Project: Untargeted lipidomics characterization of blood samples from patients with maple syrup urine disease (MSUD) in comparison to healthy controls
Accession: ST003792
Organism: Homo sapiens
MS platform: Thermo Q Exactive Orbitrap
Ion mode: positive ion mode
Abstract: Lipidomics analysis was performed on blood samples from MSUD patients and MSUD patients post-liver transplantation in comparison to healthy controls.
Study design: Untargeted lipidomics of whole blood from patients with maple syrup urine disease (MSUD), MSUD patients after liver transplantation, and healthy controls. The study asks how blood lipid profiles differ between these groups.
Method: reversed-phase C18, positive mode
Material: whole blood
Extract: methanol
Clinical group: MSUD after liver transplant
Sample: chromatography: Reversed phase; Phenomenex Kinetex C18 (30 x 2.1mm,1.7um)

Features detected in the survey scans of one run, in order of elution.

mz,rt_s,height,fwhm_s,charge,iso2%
140.126,136,9.3e4,81,-,-
190.050,136,8.4e4,5,-,-
374.363,136,7.6e4,5,-,-
768.515,136,6.9e4,14,-,-
357.336,136,6.7e4,5,-,-
698.475,136,6.4e4,10,-,-
742.500,136,6.0e4,19,-,-
245.186,136,5.2e4,126,-,-
778.618,137,3.2e5,4,1,-
636.459,137,2.9e5,4,-,-
856.540,137,2.7e5,5,-,-
806.554,137,2.0e5,8,1,-
195.123,137,1.9e5,122,-,-
231.159,137,1.6e5,8,-,-
715.489,137,1.2e5,5,-,-
171.102,137,5.9e4,37,-,-
241.180,137,5.6e4,5,-,-
704.485,137,5.1e4,9,-,-
156.149,137,3.7e4,22,-,-
311.294,137,3.6e4,17,-,-
444.404,138,3.2e5,6,1,-
301.237,138,2.9e5,6,-,-
763.605,138,2.5e5,5,-,-
472.436,138,2.2e5,5,-,-
416.373,138,2.1e5,8,1,-
129.055,138,1.5e5,5,-,-
147.065,138,1.1e5,5,-,-
189.112,138,8.5e4,5,-,-
778.500,138,7.7e4,14,-,-
561.487,138,6.5e4,6,-,-
227.200,138,5.7e4,98,-,-
763.566,138,3.9e4,6,-,-
209.201,138,3.4e4,18,-,-
698.254,138,3.4e4,23,-,-
181.122,138,2.9e4,10,-,-
478.178,139,1.7e5,5,-,-
866.588,139,1.1e5,11,1,-
260.117,139,5.9e4,65,-,-
718.502,139,4.3e4,9,-,-
181.170,139,3.7e4,37,-,-
405.300,141,3.3e5,8,1,-
828.573,141,2.9e5,17,1,-
822.562,141,2.6e5,18,1,-
874.626,141,2.1e5,5,-,-
834.632,141,1.8e5,8,1,-
820.548,141,1.0e5,13,-,-
508.457,141,9.7e4,5,-,-
864.572,141,8.8e4,14,-,-
900.641,141,8.5e4,6,-,-
856.615,141,8.3e4,12,-,-
762.505,141,6.2e4,14,-,-
239.128,141,3.4e4,15,-,-
754.501,142,3.1e5,5,1,-
740.521,142,2.6e5,6,1,-
846.674,142,1.6e5,11,1,-
771.601,142,1.5e5,9,1,-
960.556,142,1.3e5,4,-,-
464.431,142,1.1e5,5,-,-
868.603,142,7.9e4,13,-,-
312.326,142,7.6e4,5,-,-
226.216,142,6.4e4,87,-,-
230.248,142,4.2e4,10,-,-
186.112,142,3.8e4,60,-,-
195.138,142,3.5e4,18,-,-
150.128,142,3.3e4,20,-,-
724.490,142,3.2e4,9,-,-
826.521,143,3.3e5,8,-,-
780.517,143,2.1e5,17,1,-
783.535,143,1.7e5,20,-,-
132.138,143,1.4e5,70,-,-
396.394,143,1.2e5,8,-,-
309.227,143,8.1e4,88,-,-
797.616,143,6.9e4,5,-,-
703.539,143,6.1e4,22,-,-
463.353,143,4.5e4,8,-,-
172.133,143,3.6e4,34,-,-
136.112,143,3.5e4,12,-,-
193.143,143,3.3e4,9,-,-
786.562,145,3.3e5,12,1,-
801.644,145,2.8e5,6,1,-
871.689,145,2.6e5,8,1,-
858.523,145,1.8e5,8,-,-
764.520,145,1.4e5,12,1,-
806.530,145,4.0e4,12,-,-
304.300,145,3.1e4,13,-,-
823.630,146,1.1e5,4,-,-
274.274,146,8.3e4,116,-,-
811.565,146,8.1e4,13,-,-
239.149,146,7.9e4,95,-,-
726.505,146,7.4e4,13,-,-
293.174,146,4.9e4,9,-,-
335.221,146,4.6e4,5,-,-
211.133,146,3.7e4,14,-,-
452.394,146,3.2e4,20,-,-
256.175,146,2.8e4,8,-,-
181.133,146,2.8e4,12,-,-
859.531,147,2.6e5,9,1,-
538.483,147,1.7e5,4,-,-
520.436,147,1.7e5,9,1,-
762.598,147,1.5e5,8,-,-
712.491,147,1.1e5,5,-,-
722.509,147,9.6e4,10,-,-
427.378,147,8.8e4,9,-,-
275.164,147,7.8e4,6,-,-
1389.732,147,7.6e4,13,1,65
811.605,147,5.1e4,13,-,-
870.620,147,4.1e4,10,-,-
624.236,147,2.8e4,11,-,-
784.584,148,2.4e5,9,1,-
371.101,148,2.1e5,6,-,-
167.154,148,1.8e5,75,-,-
869.674,148,1.7e5,5,1,-
790.591,148,1.6e5,17,1,-
608.464,148,1.5e5,5,-,-
642.530,148,1.2e5,8,1,-
683.555,148,1.1e5,6,-,-
709.570,148,9.5e4,5,-,-
850.594,148,7.8e4,13,1,-
399.346,148,5.8e4,8,-,-
473.264,148,3.7e4,8,-,-
788.578,150,2.8e5,17,1,-
760.583,150,2.8e5,11,1,-
860.646,150,2.4e5,8,1,-
861.545,150,2.1e5,4,-,-
815.662,150,1.9e5,5,-,-
752.521,150,1.8e5,5,-,-
668.546,150,1.4e5,5,-,-
885.547,150,8.9e4,8,-,-
872.636,150,7.5e4,9,-,-
152.107,150,4.5e4,104,-,-
448.978,150,3.6e4,20,-,-
283.201,150,3.6e4,17,-,-
311.104,150,3.2e4,8,-,-
728.521,151,2.6e5,5,-,-
986.649,151,2.5e5,5,1,-
366.373,151,2.3e5,9,1,-
713.497,151,2.3e5,5,-,-
664.490,151,2.0e5,6,-,-
676.489,151,1.0e5,10,-,-
813.582,151,6.5e4,9,-,-
229.143,151,2.8e4,18,-,-
739.512,152,3.1e5,5,-,-
824.541,152,1.4e5,8,-,-
491.384,152,9.8e4,6,-,-
131.162,152,7.9e4,95,-,-
256.184,152,7.7e4,73,-,-
803.660,152,7.6e4,9,-,-
736.655,152,6.3e4,8,-,-
199.180,152,4.5e4,137,-,-
240.232,152,3.7e4,17,-,-
171.138,152,2.9e4,11,-,-
228.196,152,2.7e4,9,-,-
555.440,154,1.2e5,4,-,-
697.480,154,1.0e5,11,-,-
851.660,154,9.2e4,5,-,-
858.524,155,3.2e5,6,-,-
595.489,155,2.1e5,8,-,-
862.556,155,1.4e5,9,-,-
610.184,155,7.5e4,137,-,-
666.530,155,4.7e4,17,-,-
149.060,155,4.1e4,14,-,-
138.128,155,3.6e4,23,-,-
766.535,156,2.7e5,13,1,-
863.563,156,2.4e5,5,1,-
769.609,156,1.3e5,5,-,-
810.600,156,9.4e4,17,-,-
341.305,156,8.7e4,10,-,-
659.512,156,5.4e4,45,-,-
395.356,156,4.0e4,18,-,-
747.599,157,2.8e5,6,-,-
860.539,157,2.7e5,5,-,-
534.451,157,2.5e5,6,1,-
813.647,157,2.4e5,8,-,-
786.599,157,1.6e5,10,1,-
762.562,157,1.3e5,8,1,-
930.603,157,1.2e5,5,-,-
796.626,157,1.1e5,5,-,-
343.295,157,7.3e4,30,-,-
159.113,157,5.9e4,106,-,-
153.091,157,3.9e4,18,-,-
496.421,157,3.8e4,13,-,-
902.675,157,3.5e4,11,-,-
146.081,157,3.4e4,21,-,-
195.138,157,3.3e4,10,-,-
814.603,159,2.9e5,4,-,-
551.503,159,1.8e5,8,-,-
630.551,159,1.6e5,6,-,-
425.362,159,9.8e4,11,-,-
264.145,159,4.9e4,82,-,-
461.362,160,1.7e5,11,1,-
856.582,160,1.4e5,11,-,-
702.536,160,9.2e4,6,-,-
626.214,161,2.4e5,9,-,-
709.542,161,1.7e5,6,-,-
184.077,161,1.5e5,6,-,-
264.268,161,9.9e4,4,-,-
420.331,161,5.9e4,18,-,-
212.201,161,5.3e4,86,-,-
520.508,162,7.7e4,10,-,-
855.694,164,3.0e5,11,1,-
